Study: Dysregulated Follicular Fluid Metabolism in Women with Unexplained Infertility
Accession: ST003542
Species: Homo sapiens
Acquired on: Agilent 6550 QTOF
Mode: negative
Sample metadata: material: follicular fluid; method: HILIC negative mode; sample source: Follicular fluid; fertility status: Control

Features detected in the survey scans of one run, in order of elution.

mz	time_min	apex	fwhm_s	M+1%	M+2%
339.254	15.33	6.4e2	48	-	-
254.022	15.33	6.2e2	20	-	-
345.999	15.33	6.0e2	51	-	-
125.945	15.33	5.6e2	42	-	-
126.029	15.33	5.4e2	27	-	-
365.045	15.33	5.4e2	30	-	-
112.011	15.33	5.3e2	14	-	-
236.104	15.33	4.4e2	25	-	-
289.908	15.33	4.1e2	18	-	-
509.382	15.33	3.8e2	18	-	-
265.051	15.37	9.2e2	33	-	-
212.887	15.37	8.1e2	65	-	-
388.131	15.37	7.2e2	57	-	-
168.030	15.37	6.9e2	31	-	-
237.091	15.37	6.8e2	35	-	-
296.079	15.37	6.7e2	32	-	-
305.008	15.37	6.6e2	18	-	-
312.991	15.37	6.0e2	58	-	-
464.346	15.37	5.6e2	53	-	-
319.089	15.37	5.2e2	23	-	-
159.011	15.37	5.2e2	39	-	-
173.006	15.37	5.2e2	29	-	-
338.891	15.37	4.7e2	24	-	-
371.100	15.37	4.5e2	18	-	-
101.024	15.37	4.0e2	23	-	-
297.025	15.42	1.1e3	37	-	-
261.055	15.42	1.1e3	62	-	-
152.999	15.42	1.0e3	39	-	-
121.028	15.42	9.3e2	117	-	-
176.042	15.42	9.2e2	28	-	-
274.881	15.42	9.0e2	49	-	-
103.919	15.42	8.6e2	85	-	-
399.116	15.42	8.3e2	15	-	-
489.356	15.42	8.0e2	64	-	-
227.995	15.42	7.6e2	39	-	-
372.858	15.42	7.4e2	55	-	-
439.336	15.42	7.1e2	45	-	-
257.103	15.42	6.9e2	45	-	-
351.000	15.42	6.8e2	26	-	-
645.243	15.42	6.4e2	50	-	-
377.086	15.42	6.3e2	24	-	-
310.892	15.42	5.9e2	22	-	-
402.994	15.42	5.6e2	52	-	-
316.062	15.42	5.5e2	52	-	-
510.277	15.42	5.1e2	30	-	-
436.084	15.42	4.7e2	40	-	-
144.040	15.42	4.6e2	50	-	-
354.201	15.42	4.3e2	41	-	-
305.046	15.47	8.0e2	18	-	-
310.898	15.47	7.9e2	61	-	-
394.278	15.47	7.7e2	45	-	-
121.030	15.47	7.4e2	35	-	-
150.031	15.47	6.6e2	30	-	-
435.312	15.47	6.1e2	24	-	-
353.270	15.47	6.0e2	60	-	-
388.119	15.47	5.9e2	17	-	-
611.379	15.47	4.8e2	49	-	-
259.021	15.51	9.5e2	31	-	-
331.066	15.51	8.9e2	34	-	-
196.895	15.51	8.5e2	42	-	-
293.176	15.51	8.3e2	88	-	-
118.030	15.51	8.2e2	73	-	-
329.092	15.51	8.1e2	70	-	-
282.039	15.51	7.3e2	47	-	-
220.984	15.51	6.8e2	102	-	-
332.991	15.51	6.8e2	20	-	-
331.108	15.51	5.6e2	55	-	-
197.960	15.51	5.6e2	41	-	-
361.004	15.51	5.4e2	27	-	-
229.011	15.51	4.9e2	18	-	-
198.808	15.51	4.5e2	50	-	-
371.172	15.51	4.2e2	28	-	-
507.369	15.51	3.9e2	19	-	-
484.284	15.51	3.8e2	22	-	-
402.126	15.51	3.1e2	19	-	-
275.016	15.53	1.1e3	30	-	-
346.090	15.53	8.4e2	78	-	-
173.957	15.53	8.3e2	64	-	-
437.324	15.53	7.3e2	46	-	-
287.911	15.53	6.8e2	53	-	-
400.126	15.53	6.2e2	30	-	-
180.990	15.53	6.2e2	12	-	-
154.060	15.53	5.9e2	39	-	-
483.366	15.53	5.5e2	52	-	-
109.029	15.53	5.1e2	20	-	-
295.884	15.53	4.6e2	32	-	-
454.077	15.53	4.6e2	29	-	-
326.186	15.53	4.1e2	41	-	-
153.999	15.58	8.7e2	20	-	-
170.014	15.58	7.6e2	15	-	-
377.081	15.58	7.3e2	15	-	-
181.015	15.58	7.2e2	11	-	-
200.994	15.58	6.9e2	19	-	-
246.940	15.58	6.6e2	28	-	-
370.867	15.58	5.8e2	71	-	-
339.025	15.58	5.5e2	22	-	-
367.155	15.58	5.5e2	13	-	-
226.994	15.58	5.3e2	24	-	-
391.091	15.58	5.2e2	22	-	-
341.268	15.58	5.2e2	56	-	-
367.237	15.58	3.3e2	15	-	-
155.946	15.63	9.3e2	73	-	-
395.272	15.63	7.8e2	29	-	-
290.903	15.63	7.4e2	47	-	-
433.060	15.63	6.7e2	27	-	-
254.041	15.63	6.3e2	52	-	-
118.981	15.63	5.6e2	33	-	-
215.914	15.63	5.2e2	29	-	-
348.992	15.63	4.8e2	19	-	-
455.069	15.63	4.4e2	29	-	-
391.282	15.69	1.1e3	65	-	-
216.907	15.69	1.1e3	49	-	-
221.838	15.69	9.2e2	17	-	-
362.050	15.69	7.4e2	29	-	-
481.353	15.69	7.2e2	47	-	-
439.341	15.69	7.1e2	38	-	-
276.892	15.69	6.9e2	41	-	-
376.994	15.69	6.1e2	35	-	-
298.157	15.69	5.7e2	47	-	-
644.247	15.69	5.3e2	47	-	-
270.982	15.69	4.1e2	26	-	-
537.414	15.69	3.1e2	18	-	-
114.019	15.71	8.8e2	64	-	-
285.041	15.71	7.8e2	53	-	-
196.994	15.71	7.3e2	36	-	-
483.368	15.71	6.9e2	37	-	-
208.984	15.71	6.9e2	15	-	-
308.098	15.71	5.6e2	34	-	-
461.326	15.71	5.0e2	53	-	-
291.100	15.71	4.8e2	9	-	-
219.050	15.71	4.6e2	34	-	-
358.983	15.72	1.1e3	91	-	-
306.072	15.72	9.8e2	18	-	-
200.945	15.72	7.6e2	35	-	-
259.919	15.72	7.0e2	40	-	-
153.021	15.72	6.3e2	11	-	-
535.396	15.72	6.2e2	47	-	-
400.133	15.72	5.9e2	26	-	-
418.125	15.72	5.7e2	40	-	-
297.022	15.76	8.5e2	37	-	-
330.915	15.76	7.1e2	18	-	-
181.010	15.76	5.6e2	18	-	-
633.084	15.76	4.8e2	71	-	-
455.163	15.76	4.7e2	34	-	-
298.025	15.76	4.6e2	23	-	-
287.071	15.83	1.0e3	25	-	-
186.974	15.83	8.3e2	35	-	-
255.001	15.83	8.0e2	20	-	-
364.890	15.83	7.1e2	33	-	-
421.096	15.83	6.9e2	45	-	-
224.997	15.83	5.9e2	30	-	-
467.369	15.83	5.0e2	47	-	-
509.384	15.83	4.4e2	21	-	-
435.081	15.88	1.1e3	67	-	-
134.974	15.88	1.1e3	68	-	-
218.990	15.88	1.1e3	15	-	-
171.008	15.88	9.7e2	29	-	-
314.891	15.88	8.6e2	14	-	-
212.999	15.88	7.8e2	77	-	-
377.087	15.88	7.5e2	26	-	-
364.888	15.88	7.3e2	47	-	-
671.266	15.88	7.0e2	64	-	-
293.027	15.88	6.6e2	19	-	-
359.101	15.88	5.5e2	30	-	-
348.090	15.88	5.4e2	23	-	-
145.012	15.88	5.0e2	60	-	-
517.389	15.88	5.0e2	67	-	-
118.050	15.88	4.5e2	21	-	-
313.899	15.88	3.9e2	17	-	-
609.276	15.88	3.6e2	15	-	-
142.014	15.92	9.2e2	69	-	-
439.247	15.92	7.2e2	18	-	-
441.357	15.92	5.8e2	23	-	-
401.001	15.92	5.6e2	31	-	-
292.031	15.92	5.6e2	21	-	-
319.092	15.92	5.5e2	25	-	-
246.938	15.92	5.5e2	17	-	-
301.008	15.92	5.5e2	29	-	-
367.086	15.92	4.8e2	26	-	-
372.860	15.92	4.7e2	32	-	-
255.232	15.95	1.0e3	107	-	-
210.973	15.95	9.7e2	38	-	-
336.897	15.95	9.7e2	70	-	-
118.980	15.95	8.9e2	41	-	-
274.878	15.95	8.7e2	25	-	-
290.904	15.95	8.4e2	34	-	-
270.941	15.95	8.0e2	78	-	-
514.277	15.95	7.7e2	38	-	-
374.086	15.95	7.3e2	62	-	-
300.968	15.95	7.2e2	18	-	-
437.329	15.95	6.5e2	35	-	-
142.011	15.95	6.4e2	47	-	-
267.011	15.95	6.2e2	16	-	-
434.973	15.95	5.7e2	40	-	-
332.913	15.95	5.3e2	17	-	-
195.904	15.95	5.1e2	31	-	-
178.020	15.95	5.0e2	34	-	-
367.159	15.95	4.9e2	21	-	-
236.105	15.95	3.2e2	22	-	-
413.111	16.00	9.7e2	58	-	-
276.931	16.00	9.3e2	38	-	-
182.989	16.00	7.3e2	101	-	-
234.992	16.00	7.2e2	21	-	-
233.067	16.00	6.9e2	35	-	-
313.968	16.00	6.1e2	23	-	-
389.079	16.00	5.6e2	78	-	-
284.993	16.00	4.9e2	31	-	-
216.058	16.00	4.9e2	24	-	-
312.171	16.06	1.0e3	81	-	-
235.992	16.06	1.0e3	98	-	-
157.013	16.06	7.6e2	57	-	-
285.039	16.06	7.2e2	47	-	-
173.005	16.06	4.4e2	35	-	-
433.066	16.11	7.9e2	22	-	-
232.986	16.11	7.9e2	42	-	-
385.026	16.11	7.2e2	18	-	-
159.011	16.11	6.8e2	47	-	-
197.045	16.11	6.7e2	32	-	-
162.972	16.11	6.5e2	23	-	-
166.992	16.11	5.7e2	28	-	-
119.017	16.11	5.6e2	34	-	-
228.990	16.14	8.2e2	46	-	-
272.934	16.14	5.8e2	62	-	-
175.827	16.14	4.3e2	24	-	-
459.163	16.14	3.8e2	18	-	-
112.011	16.20	1.0e3	36	-	-
296.998	16.20	6.0e2	19	-	-
187.060	16.20	5.6e2	28	-	-
350.851	16.20	5.4e2	11	-	-
108.020	16.20	5.0e2	21	-	-
400.219	16.20	4.8e2	21	-	-
375.006	16.20	4.4e2	27	-	-
284.067	16.25	9.3e2	40	-	-
331.000	16.25	6.8e2	90	-	-
109.029	16.25	6.7e2	33	-	-
323.012	16.25	5.3e2	31	-	-
401.006	16.25	5.2e2	26	-	-
352.071	16.25	4.3e2	28	-	-
276.997	16.25	4.2e2	40	-	-
118.033	16.30	9.2e2	26	-	-
182.949	16.30	8.3e2	27	-	-
108.976	16.30	7.9e2	22	-	-
643.304	16.30	7.6e2	16	-	-
142.992	16.30	7.2e2	58	-	-
216.990	16.30	6.9e2	27	-	-
154.991	16.30	6.7e2	35	-	-
135.044	16.30	6.5e2	22	-	-
185.007	16.30	4.9e2	15	-	-
248.973	16.36	1.1e3	24	-	-
122.976	16.36	1.1e3	24	-	-
111.946	16.36	9.6e2	19	-	-
137.891	16.36	8.4e2	143	-	-
267.139	16.36	7.2e2	19	-	-
261.087	16.36	7.1e2	37	-	-
158.061	16.36	6.6e2	32	-	-
206.999	16.36	6.5e2	32	-	-
139.002	16.36	5.8e2	31	-	-
299.009	16.36	5.7e2	29	-	-
214.015	16.36	5.4e2	32	-	-
286.995	16.36	4.3e2	54	-	-
156.080	16.41	1.1e3	26	-	-
181.076	16.41	6.1e2	26	-	-
140.049	16.41	5.8e2	27	-	-
182.986	16.41	5.3e2	23	-	-
405.933	16.46	7.5e2	38	-	-
242.986	16.46	6.3e2	47	-	-
208.984	16.51	8.8e2	17	-	-
343.012	16.51	8.0e2	16	-	-
180.989	16.51	7.5e2	45	-	-
171.018	16.51	6.1e2	53	-	-
138.860	16.51	3.8e2	28	-	-
148.948	16.58	8.7e2	19	-	-
157.862	16.64	9.6e2	79	-	-
330.920	16.64	9.4e2	45	-	-
356.993	16.64	9.3e2	87	-	-
332.916	16.64	6.6e2	18	-	-
150.945	16.64	4.0e2	20	-	-
178.948	16.68	7.2e2	32	-	-
260.918	16.68	4.9e2	23	-	-
130.994	16.68	4.8e2	75	-	-
257.924	16.72	9.2e2	23	-	-
407.932	16.72	6.5e2	38	-	-
304.913	16.77	9.0e2	31	-	-
196.877	16.77	8.7e2	25	-	-
120.935	16.77	7.4e2	15	-	-
375.901	16.77	7.3e2	18	-	-
337.924	16.77	6.2e2	39	-	-
263.852	16.77	4.6e2	16	-	-
365.018	16.79	1.1e3	23	-	-
313.077	16.79	7.9e2	65	-	-
329.046	16.79	6.7e2	18	-	-
146.024	16.79	6.0e2	70	-	-
205.835	16.79	4.9e2	13	-	-
373.898	16.83	1.0e3	27	-	-
283.263	16.83	6.4e2	51	-	-
305.048	16.83	5.0e2	22	-	-
189.003	16.83	3.7e2	18	-	-
203.832	16.84	5.8e2	16	-	-
122.894	16.88	3.7e2	14	-	-
301.885	16.88	3.5e2	12	-	-
260.815	16.90	7.9e2	32	-	-
299.951	16.90	5.7e2	27	-	-
261.891	16.90	4.7e2	24	-	-
179.840	16.93	5.7e2	24	-	-
177.841	16.93	4.8e2	19	-	-
120.937	16.95	7.7e2	28	-	-
263.889	16.97	5.9e2	22	-	-
294.887	16.97	3.5e2	15	-	-
202.802	16.98	3.7e2	26	-	-
146.939	17.04	9.6e2	38	-	-
102.948	17.04	7.0e2	15	-	-
144.904	17.09	6.0e2	7	-	-
365.018	17.09	4.3e2	4	-	-
122.024	17.09	3.5e2	15	-	-
272.897	17.11	6.4e2	16	-	-
436.566	17.11	4.6e2	14	-	-
297.823	17.11	3.7e2	12	-	-
178.823	17.13	8.7e2	33	-	-
314.689	17.13	6.0e2	12	-	-
318.851	17.13	5.0e2	12	-	-
299.821	17.13	3.2e2	16	-	-
248.904	17.14	8.7e2	16	-	-
114.937	17.14	8.4e2	17	-	-
140.867	17.14	7.7e2	31	-	-
178.864	17.14	6.6e2	13	-	-
190.928	17.14	6.5e2	20	-	-
182.858	17.14	5.6e2	16	-	-
250.899	17.14	5.2e2	14	-	-
127.004	17.14	4.6e2	27	-	-
438.564	17.16	1.1e3	12	-	-
158.927	17.16	1.0e3	14	-	-
450.550	17.16	7.7e2	13	-	-
146.901	17.16	7.6e2	21	-	-
100.913	17.16	6.5e2	16	-	-
148.897	17.16	5.4e2	15	-	-
114.988	17.16	5.1e2	36	-	-
133.014	17.16	4.1e2	13	-	-
198.920	17.18	1.1e3	15	-	-
312.688	17.18	9.2e2	14	-	-
128.009	17.18	6.3e2	34	-	-
380.956	17.18	5.6e2	16	-	-
296.705	17.18	4.3e2	11	-	-
298.704	17.18	4.2e2	14	-	-
104.909	17.18	4.1e2	21	-	-
204.913	17.21	7.4e2	14	-	-
180.861	17.21	6.5e2	16	-	-
102.910	17.21	5.9e2	16	-	-
240.874	17.21	5.8e2	12	-	-
190.891	17.21	4.5e2	14	-	-
202.802	17.21	3.5e2	11	-	-
253.823	17.23	1.1e3	10	-	-
196.865	17.23	8.1e2	29	-	-
200.918	17.23	7.4e2	16	-	-
313.080	17.23	7.0e2	26	-	-
230.844	17.27	8.7e2	25	-	-
301.883	17.27	3.9e2	18	-	-
304.055	17.27	3.1e2	15	-	-
272.899	17.29	5.4e2	5	-	-
179.842	17.29	3.3e2	9	-	-
208.910	17.31	7.0e2	32	-	-
180.972	17.31	6.1e2	11	-	-
120.933	17.32	5.7e2	13	-	-
240.909	17.32	4.7e2	29	-	-
119.914	17.32	4.2e2	28	-	-
177.035	17.34	8.9e2	6	-	-
143.863	17.36	4.7e2	27	-	-
148.948	17.37	6.2e2	73	-	-
240.872	17.37	5.2e2	10	-	-
180.970	17.41	6.9e2	13	-	-
280.938	17.43	6.2e2	9	-	-
123.008	17.43	5.2e2	64	-	-
238.876	17.43	4.7e2	23	-	-
168.948	17.43	4.4e2	13	-	-
182.952	17.48	6.1e2	9	-	-
263.850	17.48	4.1e2	14	-	-
375.899	17.50	4.9e2	59	-	-
116.927	17.51	9.1e2	59	-	-
121.028	17.51	5.2e2	12	-	-
122.894	17.51	3.9e2	19	-	-
230.953	17.53	9.8e2	11	-	-
337.925	17.53	6.2e2	67	-	-
354.989	17.55	5.0e2	24	-	-
234.927	17.55	4.2e2	9	-	-
102.948	17.55	3.9e2	25	-	-
280.933	17.56	7.8e2	10	-	-
134.893	17.56	4.9e2	17	-	-
232.843	17.56	4.5e2	9	-	-
177.846	17.56	4.4e2	31	-	-
249.037	17.58	8.4e2	28	-	-
177.034	17.58	6.4e2	9	-	-
283.264	17.58	4.5e2	23	-	-
159.979	17.58	3.0e2	11	-	-
193.053	17.62	7.6e2	48	-	-
182.881	17.62	7.0e2	42	-	-
133.014	17.62	6.3e2	37	-	-
304.053	17.62	4.4e2	17	-	-
335.923	17.67	7.9e2	7	-	-
216.809	17.67	5.1e2	45	-	-
179.840	17.67	4.4e2	32	-	-
228.959	17.69	9.5e2	37	-	-
